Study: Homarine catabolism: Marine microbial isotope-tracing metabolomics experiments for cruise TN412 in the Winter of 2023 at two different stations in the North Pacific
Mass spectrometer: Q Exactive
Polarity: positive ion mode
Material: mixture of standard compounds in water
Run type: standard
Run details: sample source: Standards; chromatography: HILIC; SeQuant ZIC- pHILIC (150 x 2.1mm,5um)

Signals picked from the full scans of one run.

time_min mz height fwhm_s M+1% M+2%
2.05 278.160 2.0e6 7 13 2
2.05 85.029 5.5e5 14 - -
2.06 114.092 4.5e5 48 - -
2.08 334.150 2.9e6 8 16 2
2.08 322.186 9.9e5 7 19 3
2.09 306.118 5.8e5 10 14 -
2.09 102.092 3.4e5 9 - -
2.13 114.092 5.3e5 120 8 -
2.14 148.097 4.0e5 11 - -
2.16 223.200 7.6e5 7 12 -
2.19 118.065 8.4e5 11 - -
2.22 276.144 4.3e6 6 12 2
2.22 248.113 1.9e6 6 11 -
2.22 318.155 9.1e5 6 17 3
2.22 113.060 3.3e5 6 - -
2.23 231.086 6.3e5 7 12 -
2.23 290.123 3.7e5 6 13 -
2.25 118.032 3.9e6 5 5 4
2.25 90.038 2.0e6 5 3 5
2.25 192.991 6.0e5 4 - -
2.26 264.144 1.1e7 5 12 1
2.26 134.081 1.6e6 5 - -
2.26 117.055 1.3e6 5 - -
2.26 162.112 3.7e5 5 - -
2.26 120.066 3.4e5 5 - -
2.28 85.029 2.4e6 5 5 -
2.28 221.185 1.5e6 5 10 -
2.28 211.058 1.3e6 5 8 -
2.28 239.139 1.1e6 5 13 -
2.28 191.029 8.6e5 4 - -
2.28 241.068 8.3e5 5 - -
2.28 217.159 4.8e5 4 - -
2.28 236.113 4.7e5 5 - -
2.28 175.179 2.9e5 4 - -
2.28 151.097 2.6e5 5 - -
2.30 234.134 3.1e6 5 10 -
2.30 87.045 2.6e6 5 5 -
2.30 206.102 2.5e6 5 8 3
2.30 247.167 1.6e6 5 12 -
2.30 124.087 1.2e6 5 7 -
